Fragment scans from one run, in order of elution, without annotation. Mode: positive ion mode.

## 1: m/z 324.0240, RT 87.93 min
306.3188:100 264.1160:47 307.2428:38 305.2630:25 239.0635:24 266.1788:16 265.0411:15 288.3256:12 179.0399:10 262.1502:9

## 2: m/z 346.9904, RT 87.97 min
329.4050:100 177.1161:46 287.1979:45 311.2823:27 330.3398:26 304.2255:23 217.2196:21 209.1797:18 225.0799:18 187.1779:14

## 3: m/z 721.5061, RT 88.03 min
703.6978:100 661.6107:42 663.6692:37 184.0712:35 637.2614:25 537.7280:22 702.8328:21 575.5789:20 619.7370:20 559.5211:15

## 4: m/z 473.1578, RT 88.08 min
417.2192:100 195.0357:58 361.1561:40 237.0835:29 453.3252:7 247.1720:6 285.6843:6 318.1006:5 245.1470:5 124.8367:5

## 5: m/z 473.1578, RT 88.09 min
417.2630:100 237.0675:58 455.4321:28 413.3484:14 391.1458:8 194.9985:7 454.4613:7 401.1894:6 415.2603:6 456.5424:6

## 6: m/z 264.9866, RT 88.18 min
222.9767:100 264.9867:80 223.9780:78 224.9785:24 247.2422:7 221.9926:6

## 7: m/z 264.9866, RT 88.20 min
247.2265:100 151.0480:12 205.1709:10 149.1819:10 163.1894:9 219.2393:8 207.1904:6 177.0717:6 97.0934:5 169.0756:4

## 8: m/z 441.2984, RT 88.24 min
423.2241:100 367.2338:48 381.2693:45 269.2660:25 315.1414:21 309.1155:20 383.3217:13 359.1594:13 267.1727:12 253.1469:11

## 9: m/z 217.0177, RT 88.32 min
157.0430:100 173.1432:57 199.1483:54 155.0176:25 159.1363:18 111.0378:14 98.9099:11 129.0059:10 159.8938:8 147.0606:8

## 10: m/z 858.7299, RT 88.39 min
184.0495:100 841.0587:22 771.4218:14 799.8359:13 773.7560:9 798.6992:8 800.9752:8 574.6124:8 594.6691:7 797.8270:6

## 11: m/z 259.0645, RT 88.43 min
241.2503:100 199.1904:90 217.1603:61 242.1494:50 201.2573:24 224.2562:19 171.0854:19 191.1187:18 149.1788:13 181.1638:13

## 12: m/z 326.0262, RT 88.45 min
308.2423:100 266.1093:95 267.1440:73 309.2690:37 307.2823:33 253.3176:19 251.0665:11 298.3435:9 284.2814:9 242.2000:9

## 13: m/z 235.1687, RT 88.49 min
192.9800:100 217.1194:99 179.0485:23 189.1784:12 175.1859:12 178.1409:10 147.0479:10 207.2665:10 155.1763:9 192.0956:8

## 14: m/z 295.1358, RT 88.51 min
277.2728:100 235.2750:21 249.2440:19 237.1397:19 123.0946:14 278.3443:13 259.2798:11 253.2276:11 221.1866:10 179.1336:8

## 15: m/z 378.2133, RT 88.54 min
360.3975:100 361.2776:56 320.1055:54 319.1352:49 276.2961:20 293.1642:16 277.2631:14 278.3123:14 296.1681:13 316.9675:13

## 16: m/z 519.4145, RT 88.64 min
501.4771:100 459.4120:33 461.3904:19 437.2087:19 445.3828:16 502.4616:15 460.7068:10 311.3274:9 319.1389:8 503.8041:8

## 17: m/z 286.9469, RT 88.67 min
104.9920:100 177.0671:31 205.0447:4

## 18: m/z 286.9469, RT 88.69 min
105.0438:100 229.0395:48 212.8643:31 205.0865:27 151.0849:21 270.2392:21 245.1056:20 228.0969:18 177.1631:17 227.1883:17

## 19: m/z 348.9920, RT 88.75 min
331.3149:100 267.1457:29 340.7795:25 249.2559:15 286.1052:14 263.1720:9 191.1230:9 289.2951:9 187.0504:7 109.0390:6

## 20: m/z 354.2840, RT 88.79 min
102.9606:100 175.0851:66 337.2159:31 336.2293:21 294.2019:9

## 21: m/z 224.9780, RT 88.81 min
207.1277:100 179.2193:20 208.0712:20 183.0564:19 183.9924:16 161.1515:15 189.1491:13 167.0806:10 123.0280:9 168.0334:9

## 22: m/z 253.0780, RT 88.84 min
210.9789:100 235.1956:95 192.9804:75 236.2425:26 168.9929:14 195.1410:9 179.1483:8 217.1258:8 156.8488:6 207.2152:6

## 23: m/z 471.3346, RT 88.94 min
453.5324:100 411.2724:58 454.3871:45 386.1322:35 271.2323:34 389.0322:30 413.2943:30 329.2528:22 367.2481:16 452.8743:16

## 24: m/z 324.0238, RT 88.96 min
306.2132:100 264.1947:60 265.1271:49 305.2811:37 307.3129:29 263.2866:14 176.1420:11 223.2599:11 209.1138:11 180.1751:11

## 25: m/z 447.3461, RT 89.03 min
289.1012:100 141.0482:89 307.1773:42 85.0406:23 99.0410:20 148.9744:6 429.4018:4

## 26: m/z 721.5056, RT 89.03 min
184.0733:100 185.0768:11 179.1802:7 398.2998:7 418.4172:6 411.4948:6 510.9486:6

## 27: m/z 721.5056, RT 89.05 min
703.8386:100 661.5186:69 704.7970:52 703.0446:50 184.0692:50 664.4075:30 636.7302:28 663.5744:28 676.5449:23 639.4179:20

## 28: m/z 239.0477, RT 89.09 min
178.9433:100 221.1942:82 197.0950:55 133.0503:23 222.1552:19 193.1675:16 196.0649:15 180.0227:10 203.1860:9 97.0842:6

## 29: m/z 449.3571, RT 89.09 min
449.3600:100 149.0231:10 389.2279:7 179.0267:7 431.3956:6 284.2094:5 113.0083:5 303.2426:5 389.7432:5

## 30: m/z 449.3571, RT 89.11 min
431.4093:100 291.1628:34 142.0787:34 290.2751:33 141.0721:26 389.3954:23 99.0614:13 367.2457:13 85.1184:11 413.4932:11

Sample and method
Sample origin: Homo sapiens
Mass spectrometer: LTQ Orbitrap Velos
Study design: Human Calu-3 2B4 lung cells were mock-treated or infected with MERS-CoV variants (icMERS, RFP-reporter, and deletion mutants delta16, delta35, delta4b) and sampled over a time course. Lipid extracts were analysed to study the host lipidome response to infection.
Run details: material: Calu-3 2B4 cells; method: lipidomics, positive mode; treatment: MERS-CoV delta35 mutant infection; time: 3 hours
Data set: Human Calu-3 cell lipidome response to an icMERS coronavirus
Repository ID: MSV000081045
